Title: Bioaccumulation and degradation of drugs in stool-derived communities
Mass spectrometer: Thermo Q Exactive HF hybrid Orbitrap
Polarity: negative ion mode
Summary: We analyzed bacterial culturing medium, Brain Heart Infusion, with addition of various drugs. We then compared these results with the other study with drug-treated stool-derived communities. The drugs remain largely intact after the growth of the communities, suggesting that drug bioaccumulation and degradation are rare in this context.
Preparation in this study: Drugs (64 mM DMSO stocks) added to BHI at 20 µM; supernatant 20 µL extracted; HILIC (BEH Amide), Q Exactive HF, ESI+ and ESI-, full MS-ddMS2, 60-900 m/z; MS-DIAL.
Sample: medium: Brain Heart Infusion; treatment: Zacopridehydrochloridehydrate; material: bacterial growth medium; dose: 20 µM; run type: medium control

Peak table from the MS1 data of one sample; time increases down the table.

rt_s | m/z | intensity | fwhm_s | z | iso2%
97 | 107.035 | 2.6e5 | 4 | - | -
97 | 402.188 | 2.1e5 | 5 | - | -
97 | 347.146 | 2.1e5 | 5 | - | -
97 | 242.193 | 1.6e5 | 5 | - | -
97 | 653.353 | 1.4e5 | 5 | - | -
97 | 372.160 | 4.1e5 | 5 | 1 | -
97 | 440.165 | 3.6e5 | 6 | - | -
97 | 314.136 | 2.2e5 | 6 | - | -
97 | 134.484 | 2.2e5 | 4 | - | -
97 | 242.174 | 2.1e5 | 4 | - | -
97 | 240.071 | 1.9e5 | 5 | - | -
97 | 403.172 | 1.8e5 | 10 | - | -
97 | 419.150 | 1.7e5 | 3 | - | -
97 | 183.077 | 1.7e5 | 3 | - | -
97 | 133.611 | 1.7e5 | 4 | - | -
97 | 287.033 | 1.4e5 | 12 | - | -
97 | 294.119 | 1.4e5 | 6 | - | -
98 | 60.280 | 7.5e5 | 5 | - | -
98 | 60.279 | 7.0e5 | 5 | - | -
98 | 242.116 | 6.6e5 | 5 | - | -
98 | 285.055 | 5.2e5 | 5 | - | -
98 | 376.173 | 4.6e5 | 3 | - | -
98 | 268.105 | 4.3e5 | 6 | - | -
98 | 167.055 | 3.2e5 | 5 | - | -
98 | 313.131 | 2.9e5 | 4 | - | -
98 | 233.154 | 2.4e5 | 3 | - | -
98 | 263.104 | 1.8e5 | 9 | - | -
98 | 188.933 | 1.4e5 | 11 | - | -
98 | 205.009 | 1.4e5 | 17 | - | -
98 | 257.005 | 1.3e5 | 24 | - | -
98 | 469.231 | 7.4e5 | 5 | 1 | -
98 | 505.229 | 4.4e5 | 6 | - | -
98 | 170.023 | 3.2e5 | 5 | - | -
98 | 614.287 | 3.2e5 | 4 | - | -
98 | 374.172 | 3.1e5 | 5 | - | -
98 | 243.044 | 2.4e5 | 6 | - | -
98 | 120.811 | 2.2e5 | 4 | - | -
98 | 423.144 | 1.9e5 | 4 | - | -
98 | 616.300 | 1.7e5 | 4 | - | -
98 | 120.814 | 1.7e5 | 4 | - | -
98 | 779.292 | 1.7e5 | 3 | - | -
98 | 197.129 | 1.4e6 | 6 | 1 | -
98 | 140.035 | 4.2e5 | 8 | - | -
98 | 341.044 | 2.9e5 | 4 | - | -
98 | 309.107 | 2.8e5 | 6 | - | -
98 | 358.162 | 2.7e5 | 4 | - | -
98 | 395.076 | 2.4e5 | 2 | - | -
98 | 527.182 | 2.3e5 | 4 | - | -
98 | 172.020 | 1.4e5 | 4 | - | -
99 | 387.050 | 4.5e5 | 4 | - | -
99 | 237.007 | 2.2e5 | 5 | - | -
99 | 224.005 | 1.4e5 | 6 | - | -
99 | 235.003 | 1.3e5 | 8 | - | -
99 | 299.034 | 2.9e5 | 6 | - | -
99 | 570.242 | 2.6e5 | 4 | - | -
99 | 529.125 | 2.2e5 | 4 | - | -
99 | 457.231 | 2.0e5 | 9 | - | -
99 | 288.109 | 1.7e5 | 9 | - | -
99 | 121.299 | 1.4e5 | 4 | - | -
99 | 152.996 | 1.3e5 | 8 | - | -
100 | 242.997 | 6.2e5 | 5 | - | -
100 | 220.098 | 4.7e5 | 6 | - | -
100 | 208.061 | 4.5e5 | 8 | - | -
100 | 288.983 | 3.8e5 | 4 | - | -
100 | 404.131 | 3.6e5 | 3 | - | -
100 | 273.109 | 3.1e5 | 9 | - | -
100 | 471.173 | 2.5e5 | 4 | - | -
100 | 339.096 | 2.1e5 | 6 | - | -
100 | 494.122 | 1.6e5 | 3 | - | -
100 | 121.297 | 1.6e5 | 3 | - | -
100 | 114.055 | 1.3e5 | 5 | - | -
100 | 518.226 | 2.9e5 | 3 | - | -
100 | 285.018 | 1.7e5 | 5 | - | -
100 | 455.251 | 1.6e5 | 10 | - | -
101 | 452.131 | 4.3e5 | 4 | - | -
101 | 416.131 | 3.0e5 | 4 | - | -
101 | 361.089 | 2.7e5 | 4 | - | -
101 | 373.089 | 2.5e5 | 4 | - | -
101 | 413.183 | 2.3e5 | 4 | - | -
101 | 542.226 | 1.8e5 | 4 | - | -
101 | 468.075 | 1.8e5 | 3 | - | -
101 | 421.068 | 1.4e5 | 3 | - | -
101 | 327.024 | 1.2e6 | 5 | 1 | 31
101 | 495.118 | 8.3e5 | 3 | - | -
101 | 333.094 | 8.2e5 | 4 | - | -
101 | 385.089 | 3.9e5 | 3 | - | -
101 | 388.993 | 3.4e5 | 4 | - | -
101 | 459.175 | 2.8e5 | 3 | - | -
101 | 421.092 | 2.4e5 | 6 | - | -
101 | 472.103 | 1.4e5 | 4 | - | -
101 | 403.077 | 1.4e5 | 3 | - | -
101 | 242.001 | 1.3e5 | 3 | - | -
102 | 342.987 | 1.2e6 | 4 | - | -
102 | 68.995 | 7.9e5 | 2 | - | -
102 | 60.766 | 7.5e5 | 4 | - | -
102 | 60.765 | 5.7e5 | 4 | - | -
102 | 405.115 | 4.8e5 | 3 | - | -
102 | 244.059 | 4.7e5 | 4 | - | -
102 | 72.266 | 4.4e5 | 4 | - | -
102 | 311.050 | 4.0e5 | 4 | - | -
